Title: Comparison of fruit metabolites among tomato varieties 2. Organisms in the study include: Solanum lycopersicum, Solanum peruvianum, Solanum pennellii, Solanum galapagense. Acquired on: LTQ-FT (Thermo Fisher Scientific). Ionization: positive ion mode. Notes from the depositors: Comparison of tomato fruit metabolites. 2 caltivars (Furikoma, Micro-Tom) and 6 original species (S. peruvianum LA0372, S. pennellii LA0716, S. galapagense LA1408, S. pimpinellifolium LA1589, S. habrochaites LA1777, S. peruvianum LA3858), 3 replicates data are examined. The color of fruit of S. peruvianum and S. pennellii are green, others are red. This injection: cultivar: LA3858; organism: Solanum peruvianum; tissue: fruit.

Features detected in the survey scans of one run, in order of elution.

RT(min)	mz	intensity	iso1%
24.65	545.944	8.2e3	-
24.65	469.347	5.7e3	-
24.68	638.223	9.5e4	32
24.68	216.159	6.9e4	-
24.68	311.105	1.5e4	-
24.68	1124.678	1.3e4	-
24.68	1140.654	8.7e3	-
24.71	657.244	7.3e4	32
24.71	810.432	1.1e4	-
24.71	1120.730	8.0e3	-
24.78	1058.481	7.3e4	-
24.78	142.098	6.8e4	-
24.78	609.270	6.5e4	-
24.78	529.744	2.9e4	-
24.78	143.118	1.4e4	-
24.78	657.232	7.1e3	-
24.81	610.211	7.2e3	-
24.84	266.232	3.1e4	-
24.84	309.998	1.4e4	-
24.90	235.179	2.9e4	-
24.90	224.186	2.2e4	-
24.94	207.159	3.1e4	-
24.94	510.212	1.6e4	-
24.97	381.035	2.4e4	-
24.97	610.294	7.0e3	-
24.99	252.217	5.2e4	-
24.99	235.176	5.6e3	-
25.02	287.095	1.5e4	-
25.05	639.226	1.8e4	-
25.05	238.201	1.1e4	-
25.07	455.263	9.1e4	26
25.07	668.233	6.2e4	45
25.07	698.244	4.1e4	40
25.07	239.212	1.7e4	-
25.07	378.045	6.5e3	-
25.10	892.401	2.3e4	-
25.13	659.158	1.3e4	-
25.13	613.194	1.2e4	-
25.13	198.185	1.1e4	-
25.19	807.344	6.3e4	50
25.19	1101.662	7.3e3	-
25.22	199.029	1.0e4	-
25.22	380.042	5.6e3	-
25.25	249.206	3.3e4	-
25.25	541.613	5.5e3	-
25.28	668.233	9.7e4	30
25.28	810.879	1.1e4	-
25.31	1028.505	3.8e4	63
25.31	668.221	1.4e4	-
25.34	266.232	3.2e4	-
25.40	1028.476	8.4e3	-
25.40	609.298	6.6e3	-
25.43	563.253	6.6e4	-
25.46	377.041	6.5e4	-
25.49	198.185	1.4e4	-
25.49	541.275	7.1e3	-
25.49	223.374	5.8e3	-
25.52	922.410	5.3e4	51
25.52	691.165	3.1e4	-
25.52	810.378	1.4e4	-
25.55	627.269	6.5e4	46
25.55	689.169	3.0e4	-
25.55	541.243	4.6e3	-
25.57	143.118	1.1e4	-
25.60	142.097	6.3e4	-
25.60	457.153	1.3e4	-
25.66	982.486	5.2e4	50
25.66	457.155	3.3e4	-
25.66	618.305	1.7e4	-
25.69	379.040	4.6e4	-
25.69	308.000	1.5e4	-
25.73	236.184	5.2e4	-
25.76	235.171	4.1e3	-
25.78	567.249	2.3e4	-
25.78	892.400	2.0e4	-
25.78	378.042	7.9e3	-
25.81	545.944	7.5e3	-
25.84	207.159	1.4e4	-
25.87	142.097	6.3e4	12
25.93	376.042	2.3e4	-
25.96	199.029	9.4e3	-
25.96	469.342	5.0e3	-
26.00	235.182	2.4e4	-
26.03	143.118	1.2e4	-
26.03	810.879	9.7e3	-
26.03	1140.652	9.4e3	-
26.03	271.188	4.1e3	-
26.06	376.045	7.4e3	-
26.09	609.290	2.3e4	-
26.09	1102.659	7.5e3	-
26.12	198.185	1.3e4	-
26.12	1123.623	5.7e3	-
26.15	541.614	8.1e3	-
26.18	1101.661	6.6e3	-
26.20	627.269	9.6e4	36
26.20	922.410	3.9e4	50
26.23	470.357	9.4e3	-
26.23	612.207	7.5e3	-
26.34	142.098	4.8e4	-
26.34	819.415	7.1e3	-
